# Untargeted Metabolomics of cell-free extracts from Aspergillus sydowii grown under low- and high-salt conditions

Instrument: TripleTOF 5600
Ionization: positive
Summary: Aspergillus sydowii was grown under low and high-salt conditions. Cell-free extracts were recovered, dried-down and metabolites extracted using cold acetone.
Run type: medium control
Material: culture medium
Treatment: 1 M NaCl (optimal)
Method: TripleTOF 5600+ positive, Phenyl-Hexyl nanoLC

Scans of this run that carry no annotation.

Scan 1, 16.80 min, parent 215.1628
+++ (> 20 %) at m/z 127.110	137.135	151.149	155.142	157.037	169.126	169.159	197.058	197.134	197.156	215.161.
++ (5–20 %) at m/z 89.060	95.087	105.073	109.103	127.023	129.003	145.097	155.080	157.008	161.134	171.084	181.118	183.075	187.092	197.067	197.147	198.153.

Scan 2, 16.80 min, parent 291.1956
+++ (> 20 %) at m/z 273.187	291.192.
++ (5–20 %) at m/z 83.087	121.101	123.118	137.129	145.098	147.082	149.135	153.121	163.152	191.176	203.180	217.194	245.132	245.192	255.169	263.200	273.129	273.230	273.255.
+ (≤ 5 %) at m/z 95.086	109.105	133.102	135.127	205.205	227.184	235.202.

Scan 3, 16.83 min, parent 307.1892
+++ (> 20 %) at m/z 164.112	192.104	217.140	219.155	247.188	253.199	265.198	271.204	289.141	289.184	289.254.
++ (5–20 %) at m/z 95.090	119.084	123.114	135.117	163.106	167.139	169.109	187.101	203.115	237.172	245.175	253.182	261.203	266.081	279.168	289.214	289.230.

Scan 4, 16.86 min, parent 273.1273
+++ (> 20 %) at m/z 273.127.
++ (5–20 %) at m/z 149.132	163.150	177.166	203.179	217.198.
+ (≤ 5 %) at m/z 95.087	107.085	109.101	111.112	119.084	121.104	123.118	133.105	135.114	147.120	151.155	161.131	175.152	179.180	189.168	191.189	213.149	231.212	237.075	255.146	255.199	255.217.

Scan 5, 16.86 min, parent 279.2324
+++ (> 20 %) at m/z 149.024.
++ (5–20 %) at m/z 205.087.
+ (≤ 5 %) at m/z 57.073	95.087	121.103	137.134	191.180	201.046	202.109	213.061	221.148	243.106	243.214	261.216	261.232.

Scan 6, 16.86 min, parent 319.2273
+++ (> 20 %) at m/z 165.093	205.122	273.069	319.223.
++ (5–20 %) at m/z 123.117	153.993	202.110	231.142	245.154	265.210	273.178	273.221	283.222	301.135	301.209	301.224	302.217.
+ (≤ 5 %) at m/z 147.121	159.121	173.009	189.140	191.106	201.151	207.053	221.106	227.160	255.207	284.189.

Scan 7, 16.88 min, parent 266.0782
+++ (> 20 %) at m/z 218.145	220.158	266.077.
++ (5–20 %) at m/z 134.105	177.991	208.026	218.163	219.154	238.086	246.180	248.124	248.144	248.161	248.198.
+ (≤ 5 %) at m/z 75.025	91.055	93.071	133.093	133.107	134.113	152.109	152.117	159.117	176.113	180.047	237.059	238.111	248.258.

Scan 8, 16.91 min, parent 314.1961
+++ (> 20 %) at m/z 123.118	182.122	182.155	278.223	296.240.
++ (5–20 %) at m/z 81.071	83.086	85.065	100.040	100.081	122.103	126.096	139.112	147.123	148.125	151.108	165.125	166.130	167.114	185.120	186.125	202.107	242.204	243.221	260.221	268.158	314.195.
+ (≤ 5 %) at m/z 296.153.

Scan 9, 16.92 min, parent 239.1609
+++ (> 20 %) at m/z 239.164.
++ (5–20 %) at m/z 193.052	197.078	221.132	221.151	221.187.
+ (≤ 5 %) at m/z 123.078	123.118	129.092	145.012	151.034	155.086	161.136	163.082	165.015	169.056	181.121	193.040	193.065	193.169	197.936	203.152	203.185	211.143	219.140	221.075	221.091	221.166.

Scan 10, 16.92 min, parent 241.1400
+++ (> 20 %) at m/z 241.138.
++ (5–20 %) at m/z 183.053	185.083	199.070	223.142.
+ (≤ 5 %) at m/z 81.074	83.051	95.092	173.099	181.165	187.151	195.128	195.150	199.988	205.200	223.063	223.165	223.177.

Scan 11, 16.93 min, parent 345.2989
+++ (> 20 %) at m/z 123.119	168.139	216.143	291.271	292.196	327.197	327.234.
++ (5–20 %) at m/z 95.086	133.099	137.133	163.149	185.132	203.180	216.159	217.192	235.200	235.212	257.140	257.257	273.258	287.130	291.280	299.162	300.174	300.190	309.262	309.283	345.294.

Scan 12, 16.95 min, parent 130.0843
+++ (> 20 %) at m/z 61.030	89.061.
+ (≤ 5 %) at m/z 78.027	130.085.

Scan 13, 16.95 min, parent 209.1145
+++ (> 20 %) at m/z 139.040	163.033	163.085	167.068	209.113.
++ (5–20 %) at m/z 99.080	115.074	121.032	121.066	122.997	123.008	123.117	133.107	135.113	137.966	149.128	151.033	153.085	153.093	163.067	163.140	167.989	191.100	191.138	191.145	191.161	191.176.
+ (≤ 5 %) at m/z 173.127.

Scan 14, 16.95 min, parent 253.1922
+++ (> 20 %) at m/z 171.120	185.136	197.128	217.195	235.138	235.166	235.201.
++ (5–20 %) at m/z 81.070	109.104	117.072	119.087	121.108	145.094	147.116	165.130	169.092	179.074	179.102	197.112	199.151	207.078	207.107	207.989	211.139	211.152	217.139	217.165	235.089.

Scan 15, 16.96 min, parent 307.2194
+++ (> 20 %) at m/z 131.050	159.091	177.104	217.142	219.155	253.198	265.197	271.208	289.217.
++ (5–20 %) at m/z 121.099	123.117	135.120	143.088	145.098	147.117	160.077	171.123	197.131	202.110	213.163	215.180	265.216	271.165	289.114	289.134	289.157	289.180	289.270.

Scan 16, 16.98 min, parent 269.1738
+++ (> 20 %) at m/z 139.040	207.035	223.064.
++ (5–20 %) at m/z 127.075	131.046	132.050	133.097	135.117	149.133	177.124	181.086	195.145	209.192	215.175	223.166	225.035	233.147	233.165	251.091	251.127	251.167	251.199.
+ (≤ 5 %) at m/z 132.058	152.069	159.117	159.124	211.137	215.147.

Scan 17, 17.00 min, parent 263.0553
+++ (> 20 %) at m/z 245.155	263.059.
++ (5–20 %) at m/z 139.039	185.132	202.141	217.149	227.144.
+ (≤ 5 %) at m/z 121.026	133.102	142.121	143.090	147.078	147.129	157.096	169.097	171.113	187.114	199.144	202.156	203.106	203.150	205.119	205.136	209.138	233.144	245.095	245.128	245.205.

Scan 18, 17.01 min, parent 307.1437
+++ (> 20 %) at m/z 131.050	159.089	177.100	217.142	219.159	253.198	271.210	289.217.
++ (5–20 %) at m/z 103.056	123.120	135.113	151.109	160.075	177.113	197.124	225.193	245.181	247.130	249.146	265.203	289.145	289.180	289.235	289.250.
+ (≤ 5 %) at m/z 81.069	175.167	201.156	205.136.

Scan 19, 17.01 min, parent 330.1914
+++ (> 20 %) at m/z 274.128	277.219.
++ (5–20 %) at m/z 115.041	123.117	160.093	181.118	190.068	190.082	230.096	259.207	276.204	294.220	295.230	312.100	312.174	312.192	312.255	330.195.
+ (≤ 5 %) at m/z 81.071	135.117	149.130	158.041	173.041	188.016	202.105	221.154	225.211	278.078.

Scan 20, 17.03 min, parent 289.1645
+++ (> 20 %) at m/z 253.196	271.206.
++ (5–20 %) at m/z 113.061	123.114	133.099	147.114	151.111	161.133	171.121	197.134	213.163	217.195	235.207.
+ (≤ 5 %) at m/z 131.087	145.102	147.083	159.117	161.094	173.018	185.079	185.124	189.157	201.009	202.105	211.151	271.127	271.168	272.166.

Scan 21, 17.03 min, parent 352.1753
+++ (> 20 %) at m/z 296.110	352.180.
++ (5–20 %) at m/z 271.202	299.198	334.207.
+ (≤ 5 %) at m/z 139.070	193.133	202.104	203.113	212.056	222.119	235.129	243.208	279.134	287.200	290.112	297.136	299.241	306.135	307.153	317.206	317.223	324.232	325.194	334.185	334.238	335.238	343.201.

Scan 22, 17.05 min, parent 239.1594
+++ (> 20 %) at m/z 221.154	239.163.
++ (5–20 %) at m/z 193.051.
+ (≤ 5 %) at m/z 97.065	107.090	123.001	133.105	139.039	145.004	151.034	161.139	163.073	165.017	175.112	183.119	193.076	193.120	197.052	197.076	197.090	203.077	203.094	203.147	219.142	221.084	221.136	221.237	222.088.

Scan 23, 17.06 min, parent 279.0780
+++ (> 20 %) at m/z 149.024	261.066.
++ (5–20 %) at m/z 205.086	233.073.
+ (≤ 5 %) at m/z 57.074	147.118	149.095	201.054	201.144	213.059	219.150	251.075	261.184	261.218.

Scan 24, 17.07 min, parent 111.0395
+++ (> 20 %) at m/z 69.073.
++ (5–20 %) at m/z 55.060	69.995	83.053	88.008	90.031.
+ (≤ 5 %) at m/z 71.016	83.998.

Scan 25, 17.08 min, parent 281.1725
+++ (> 20 %) at m/z 133.102	151.109	205.125	223.115	227.139	245.156	263.166	281.170.
++ (5–20 %) at m/z 135.082	143.089	145.108	159.118	181.109	183.114	185.137	187.108	187.121	199.142	199.155	203.138	214.114	217.158	235.154	245.129	263.179	263.189	263.209	264.117.

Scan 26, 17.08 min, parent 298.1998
+++ (> 20 %) at m/z 151.112	205.125	227.145	245.157	263.159	281.043	282.052.
++ (5–20 %) at m/z 129.088	133.104	157.104	159.116	169.098	185.133	187.103	187.111	203.143	217.158	227.131	252.160	257.068	263.176	266.025	280.214	280.246	281.179.
+ (≤ 5 %) at m/z 145.104	181.125	280.231.

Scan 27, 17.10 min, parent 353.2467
+++ (> 20 %) at m/z 271.171	335.239	353.245.
++ (5–20 %) at m/z 235.149	245.156	253.161	297.186	317.229.
+ (≤ 5 %) at m/z 143.087	145.102	157.102	183.118	197.131	199.149	209.134	211.151	225.163	227.144	243.136	249.165	259.170	261.166	267.176	279.178	283.171	285.187	307.243	311.201.

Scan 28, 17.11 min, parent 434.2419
+++ (> 20 %) at m/z 335.240	353.252	371.253	425.166	425.184.
++ (5–20 %) at m/z 271.167	336.248	353.228	354.243	371.277	372.278	389.260	390.276	407.186	407.235	416.232	424.175	426.179	426.199	429.258.
+ (≤ 5 %) at m/z 167.101	193.111	245.154	253.166	307.226	335.214	416.258	425.220.

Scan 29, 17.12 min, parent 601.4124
+++ (> 20 %) at m/z 335.240	353.250	371.260.
++ (5–20 %) at m/z 194.119	195.139	245.153	253.164	271.172	297.193	317.229	389.270.
+ (≤ 5 %) at m/z 149.131	159.122	209.135	223.151	227.144	235.148	259.169	281.194	285.185	293.226	307.251	311.201	325.249	336.234	389.152	389.175	390.156.

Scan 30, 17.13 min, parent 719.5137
+++ (> 20 %) at m/z 277.219	295.229	353.247	371.258	389.161.
++ (5–20 %) at m/z 167.108	181.125	185.118	241.200	259.211	271.173	335.241	388.177	389.272.
+ (≤ 5 %) at m/z 109.103	165.131	179.146	195.137	235.158	253.162	297.186	313.151	313.178	313.259	317.225	369.201	407.278	701.337.

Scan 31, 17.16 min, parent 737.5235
+++ (> 20 %) at m/z 195.138	277.217	295.228	331.187	335.237	353.248	371.260	389.270.
++ (5–20 %) at m/z 149.132	213.152	259.205	271.171	278.226	307.243	313.239	317.229	407.159	407.279	429.272.
+ (≤ 5 %) at m/z 159.118	177.129	185.114	235.148	245.151	274.271	429.255	719.412	737.521.

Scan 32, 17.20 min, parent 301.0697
+++ (> 20 %) at m/z 240.234	301.074.

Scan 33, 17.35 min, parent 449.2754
+++ (> 20 %) at m/z 137.046	431.269	449.280.
++ (5–20 %) at m/z 289.219	432.214.
+ (≤ 5 %) at m/z 119.085	120.092	133.066	134.072	135.081	136.084	151.078	252.147	268.137	271.205	277.215	280.128	281.132	282.147	295.233	299.137	343.015	345.016	373.285	395.291	403.278	413.298	414.218.

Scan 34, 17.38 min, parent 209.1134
+++ (> 20 %) at m/z 209.116.
++ (5–20 %) at m/z 123.003	139.042	163.032	163.081	163.145	167.073.
+ (≤ 5 %) at m/z 105.035	107.086	121.029	131.084	173.142	191.140.

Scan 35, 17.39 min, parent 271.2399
+++ (> 20 %) at m/z 71.088	95.087	117.090	147.114	159.118	161.137	211.114	215.183	221.167	225.138	229.190	229.221	253.136	253.189.
++ (5–20 %) at m/z 197.085.

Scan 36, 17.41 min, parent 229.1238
+++ (> 20 %) at m/z 176.153	194.159	211.131	212.174	229.120.
++ (5–20 %) at m/z 120.088	135.045	149.058	151.161	152.159	173.066	183.047	193.118	194.171	211.063	211.146	211.167.
+ (≤ 5 %) at m/z 81.069	97.063	129.065	149.068	175.149	176.096	183.140	185.104	187.073	201.093	211.107.

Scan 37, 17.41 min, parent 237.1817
+++ (> 20 %) at m/z 217.143	219.161	237.183.
++ (5–20 %) at m/z 177.166	191.176.
+ (≤ 5 %) at m/z 95.087	109.102	121.102	123.013	123.119	135.119	137.132	141.091	145.097	149.066	159.116	163.115	167.104	176.097	181.120	191.123	191.146	195.104	195.136	201.166	219.072	219.087	219.128.

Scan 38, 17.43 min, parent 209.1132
+++ (> 20 %) at m/z 209.114.
+ (≤ 5 %) at m/z 93.071	107.084	121.030	123.001	139.033	139.044	153.049	163.031	167.066.

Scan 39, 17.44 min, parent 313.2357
+++ (> 20 %) at m/z 277.219	295.229.
++ (5–20 %) at m/z 141.130	169.125	171.104	195.034	231.211	259.209	313.238.
+ (≤ 5 %) at m/z 109.101	133.101	135.116	149.020	149.097	149.135	153.128	155.106	155.117	161.135	163.114	181.122	193.156	199.157	207.135	221.153	241.192	249.223	257.086.

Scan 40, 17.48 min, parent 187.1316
+++ (> 20 %) at m/z 109.102	141.959	155.108.
++ (5–20 %) at m/z 67.057	98.977	117.960	119.086	128.953	140.988	145.953	187.130.
+ (≤ 5 %) at m/z 57.079	99.082	100.958	116.950	130.953	141.003	141.095	141.988	180.096.

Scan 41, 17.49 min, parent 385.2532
+++ (> 20 %) at m/z 207.034	241.045	267.065	313.203	343.208	349.170	367.143	367.159	367.199	367.305	385.249.
++ (5–20 %) at m/z 213.106	250.178	253.056	281.046	367.215.
+ (≤ 5 %) at m/z 147.064	253.046	255.156	281.056	321.198.

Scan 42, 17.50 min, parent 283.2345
+++ (> 20 %) at m/z 237.147	240.234	247.170	247.207	254.244	265.120	265.153	265.185	265.216	267.002.
++ (5–20 %) at m/z 99.085	105.034	109.099	123.124	125.099	135.125	137.093	149.129	155.076	159.115	171.107	173.133	187.149	201.161	205.203	219.144	225.138	229.190.

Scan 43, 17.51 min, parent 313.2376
+++ (> 20 %) at m/z 277.218	295.230.
++ (5–20 %) at m/z 169.124	171.103	313.241.
+ (≤ 5 %) at m/z 99.081	109.103	125.096	135.119	141.128	145.104	149.136	151.114	153.131	161.135	163.111	179.147	181.125	195.138	231.212	241.200	249.227	255.164	259.207.

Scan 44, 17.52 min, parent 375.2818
+++ (> 20 %) at m/z 243.099	357.205	357.274	359.068.
++ (5–20 %) at m/z 113.063	148.125	225.170	231.101	249.115	269.003	270.989	293.221	311.181	315.219	321.181	321.219	333.196	339.247	341.017	355.193	357.129	357.161	357.310	358.073.
+ (≤ 5 %) at m/z 135.076	197.128	263.191	265.160.

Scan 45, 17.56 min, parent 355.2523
+++ (> 20 %) at m/z 73.048	136.062	179.036	219.180	255.210	267.002	277.147	299.094	308.118	319.255	337.198	337.218	337.248	337.280.
++ (5–20 %) at m/z 159.114	220.176	239.178	245.157	267.103	267.145	273.229	277.225	279.135	311.121	319.188	319.221	319.236	339.036.

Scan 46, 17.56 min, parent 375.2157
+++ (> 20 %) at m/z 375.218.
++ (5–20 %) at m/z 268.993	270.998	357.209	357.272	359.069.
+ (≤ 5 %) at m/z 113.059	182.117	193.088	202.109	210.111	231.098	243.103	261.172	269.008	270.003	293.086	311.208	324.228	329.114	339.193	339.264	341.015	341.039	357.067	357.194	357.246	358.324.

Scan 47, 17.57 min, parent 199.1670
+++ (> 20 %) at m/z 69.071	111.042	111.117.
++ (5–20 %) at m/z 71.055	111.054	139.070	143.085	153.068	153.128	157.059	171.078	181.092.
+ (≤ 5 %) at m/z 55.056	57.075	83.087	85.064	123.082	125.132	129.030	129.072	135.114	157.981	163.111	163.145	171.047	181.046	181.119	181.160.

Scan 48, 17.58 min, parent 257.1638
+++ (> 20 %) at m/z 195.138	196.141	197.143	257.163.
++ (5–20 %) at m/z 152.154	167.151	169.148	195.157	222.199.
+ (≤ 5 %) at m/z 107.080	109.100	145.126	149.136	151.110	151.140	157.103	163.041	193.166	198.109	213.093	239.152	239.165.

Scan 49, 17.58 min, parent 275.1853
+++ (> 20 %) at m/z 141.090	257.156.
++ (5–20 %) at m/z 69.073	113.060	124.109	199.138	229.163	234.033	254.239	257.213.
+ (≤ 5 %) at m/z 55.022	59.050	117.091	127.110	145.101	145.127	158.971	159.107	160.983	165.136	188.013	188.988	198.146	200.980	201.162	203.120	228.151	239.174.

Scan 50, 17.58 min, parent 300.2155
+++ (> 20 %) at m/z 300.214.
++ (5–20 %) at m/z 130.095	254.257	265.174	282.157	282.229.
+ (≤ 5 %) at m/z 282.065.

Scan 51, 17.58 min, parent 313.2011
+++ (> 20 %) at m/z 277.216	295.228.
++ (5–20 %) at m/z 169.123	195.137	255.160.
+ (≤ 5 %) at m/z 99.080	125.096	127.113	133.099	135.115	141.127	145.102	147.114	151.113	161.131	163.112	165.126	171.099	175.148	179.141	217.191	231.208	241.195	249.219	259.167	259.204	277.175.
